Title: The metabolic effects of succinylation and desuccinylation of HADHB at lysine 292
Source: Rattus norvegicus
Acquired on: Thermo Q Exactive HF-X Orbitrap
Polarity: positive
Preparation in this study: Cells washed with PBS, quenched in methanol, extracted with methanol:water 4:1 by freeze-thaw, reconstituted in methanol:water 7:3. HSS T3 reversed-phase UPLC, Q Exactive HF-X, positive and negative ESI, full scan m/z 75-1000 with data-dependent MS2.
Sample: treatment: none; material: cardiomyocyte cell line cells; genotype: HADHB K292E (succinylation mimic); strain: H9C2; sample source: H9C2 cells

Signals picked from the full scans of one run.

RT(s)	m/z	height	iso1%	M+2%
169	254.0848	7.8e5	-	-
169	78.9146	7.7e5	-	-
169	177.4791	7.5e5	-	-
169	177.5151	7.1e5	-	-
169	155.9936	7.0e5	-	-
169	177.4438	6.8e5	-	-
169	84.0812	9.6e6	-	-
169	552.7312	9.1e6	-	-
169	552.1752	5.0e6	-	-
169	275.1428	3.7e6	-	-
169	615.9470	2.9e6	-	-
169	695.2164	2.7e6	-	-
169	614.0612	2.5e6	-	-
169	612.3176	2.1e6	-	-
169	612.4382	2.1e6	-	-
169	703.5017	1.9e6	-	-
169	615.5694	1.7e6	92	-
169	611.1907	9.2e5	-	-
169	155.3647	8.1e5	-	-
170	349.1828	8.6e6	15	-
170	327.2014	5.9e6	-	-
170	622.1959	3.3e6	-	-
170	694.7887	2.2e6	-	-
170	365.1561	1.9e6	-	-
170	777.8815	1.6e6	-	-
170	223.1055	1.3e6	-	-
170	274.1112	1.2e6	-	-
170	993.7010	1.2e6	-	-
170	724.2199	1.0e6	-	-
170	310.1144	7.4e5	-	-
170	155.3017	6.7e5	-	-
171	758.7705	4.7e6	-	-
171	759.1733	4.1e6	-	-
171	758.5689	2.9e6	-	-
171	552.9475	1.9e6	-	-
171	759.3763	1.9e6	-	-
171	908.5819	1.6e6	-	-
171	701.7826	1.5e6	-	-
171	908.7419	1.5e6	-	-
171	160.1333	1.0e6	-	-
171	251.0003	9.5e5	-	-
171	225.1099	9.4e5	-	-
172	758.9729	5.8e6	-	-
172	620.9446	3.5e6	-	-
172	552.9549	3.4e6	-	-
172	336.2260	1.3e6	-	-
172	948.4643	1.3e6	-	-
172	201.1104	1.2e6	-	-
172	444.0328	8.5e5	-	-
172	85.0652	7.8e5	-	-
172	229.1427	6.9e5	-	-
172	151.0051	2.0e6	-	-
172	247.0747	1.5e6	-	-
173	140.0736	2.8e6	-	-
173	681.0685	2.6e6	-	-
173	138.0663	1.6e6	-	-
173	699.6420	1.3e6	-	-
173	478.2368	1.3e6	70	-
173	428.1455	8.0e5	-	-
174	190.0894	4.1e6	-	-
174	595.9359	3.2e6	75	-
174	431.4263	2.9e6	-	-
174	624.1841	2.5e6	-	-
174	407.1657	2.3e6	-	-
174	594.3080	1.5e6	-	-
174	624.4692	1.3e6	-	-
174	624.6116	9.6e5	-	-
174	223.1541	8.4e5	-	-
174	348.0707	8.3e5	-	-
174	218.1384	8.0e5	-	-
174	520.1403	7.8e5	-	-
174	75.0577	6.7e5	-	-
175	354.1455	5.9e6	20	-
175	596.0604	3.9e6	-	-
175	680.9251	3.1e6	-	-
175	431.0271	2.9e6	-	-
175	744.1853	1.8e6	-	-
175	681.2108	1.7e6	-	-
175	538.5313	1.6e6	-	-
175	223.0946	1.4e6	-	-
175	386.2332	1.3e6	-	-
175	125.0600	1.3e6	-	-
175	714.0759	1.2e6	-	-
175	754.1574	1.1e6	-	-
175	478.4861	7.9e5	-	-
175	138.0915	4.2e6	-	-
175	431.2255	4.2e6	-	-
175	596.3101	2.6e6	-	-
175	624.3261	2.0e6	-	-
175	245.1372	2.0e6	-	-
175	431.6281	1.6e6	-	-
175	372.5944	1.5e6	-	-
175	393.2119	1.2e6	-	-
175	509.7851	1.1e6	-	-
175	713.7892	7.8e5	-	-
176	596.1857	3.1e6	-	-
176	624.0343	1.4e6	-	-
176	595.8109	1.4e6	-	-
176	713.9325	9.3e5	-	-
176	96.0450	8.8e5	-	-
